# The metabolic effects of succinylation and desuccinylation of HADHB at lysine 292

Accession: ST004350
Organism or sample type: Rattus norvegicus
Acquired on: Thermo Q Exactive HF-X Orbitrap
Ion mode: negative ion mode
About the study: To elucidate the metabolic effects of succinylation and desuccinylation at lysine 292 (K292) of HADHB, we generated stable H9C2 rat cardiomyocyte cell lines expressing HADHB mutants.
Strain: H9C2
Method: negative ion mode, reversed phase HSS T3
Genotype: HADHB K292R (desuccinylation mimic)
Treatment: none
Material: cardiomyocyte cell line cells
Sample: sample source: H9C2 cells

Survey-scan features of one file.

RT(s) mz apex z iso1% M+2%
479 367.321 8.1e5 - - -
479 721.130 2.9e6 - - -
479 301.238 1.1e6 - - -
479 363.222 1.1e6 - - -
479 344.243 1.0e6 - - -
479 300.026 6.1e5 - - -
479 351.289 5.7e5 - - -
479 357.013 5.3e5 - - -
479 781.101 5.2e5 - - -
479 321.279 4.4e5 - - -
479 596.523 4.4e5 - - -
479 770.500 4.4e5 - - -
480 537.486 6.1e6 1 39 -
480 563.504 5.2e6 1 39 -
480 317.225 3.5e6 1 23 37
480 373.044 2.9e6 1 31 -
480 297.047 2.8e6 1 28 20
480 723.129 2.3e6 - - -
480 224.028 2.1e6 - - -
480 371.064 1.8e6 1 37 -
480 363.185 1.2e6 - - -
480 395.262 9.7e5 - - -
480 101.023 9.5e5 - - -
480 383.352 6.8e5 - - -
480 413.283 6.4e5 - - -
480 188.951 4.5e5 - - -
481 381.173 9.5e5 - - -
481 583.039 8.1e5 - - -
481 774.533 7.8e5 - - -
481 387.161 5.8e5 - - -
481 791.479 5.8e5 - - -
481 407.352 4.7e5 - - -
482 327.254 4.1e6 1 22 -
482 375.267 1.1e6 - - -
482 307.122 8.8e5 - - -
482 447.062 8.6e5 - - -
482 183.004 8.4e5 - - -
482 399.311 7.5e5 - - -
482 105.018 6.4e5 - - -
482 335.154 6.3e5 - - -
482 720.152 6.1e5 - - -
482 325.311 5.9e5 - - -
482 869.160 5.5e5 - - -
482 99.008 5.0e5 - - -
483 87.008 2.6e6 - - -
483 793.168 2.3e6 1 70 -
483 225.061 7.8e5 - - -
483 250.144 5.3e5 - - -
483 107.985 4.9e5 - - -
483 149.009 3.6e6 - - -
483 286.220 3.4e6 1 21 -
483 386.272 1.3e6 - - -
483 167.037 1.2e6 - - -
484 166.039 1.4e6 - - -
484 225.025 1.4e6 - - -
484 284.268 7.9e5 - - -
484 137.023 5.1e5 - - -
484 234.976 4.8e5 - - -
484 518.387 4.3e5 - - -
485 383.315 1.2e6 1 31 -
485 436.202 9.0e5 - - -
485 150.066 6.7e5 - - -
485 349.241 5.0e5 - - -
486 158.071 6.0e5 - - -
486 613.544 5.1e6 1 48 12
486 283.266 2.6e6 - - -
486 639.558 1.5e6 1 44 -
486 171.102 1.4e6 - - -
486 171.138 1.1e6 - - -
486 112.051 1.0e6 - - -
486 229.214 8.8e5 - - -
486 179.056 8.3e5 - - -
486 94.004 6.6e5 - - -
486 143.070 4.5e5 - - -
486 157.122 4.5e5 - - -
486 164.045 4.2e5 - - -
487 795.163 2.5e6 1 53 41
487 307.265 1.7e6 1 32 -
487 764.531 6.5e5 - - -
487 293.248 6.5e5 - - -
487 790.548 5.8e5 - - -
487 820.194 4.4e5 - - -
488 353.268 4.4e5 - - -
489 172.062 6.1e6 1 9 -
489 120.056 5.9e6 - - -
489 171.067 5.9e6 - - -
489 186.077 5.7e6 - - -
489 147.067 5.6e6 - - -
489 159.067 5.2e6 - - -
489 91.029 4.4e6 - - -
489 121.051 4.3e6 - - -
489 198.078 3.9e6 - - -
489 225.089 3.8e6 - - -
489 116.024 3.7e6 - - -
489 109.039 3.6e6 - - -
489 213.089 3.5e6 - - -
489 134.035 3.3e6 - - -
489 205.073 3.0e6 - - -
489 124.050 2.9e6 - - -
489 163.062 2.8e6 - - -
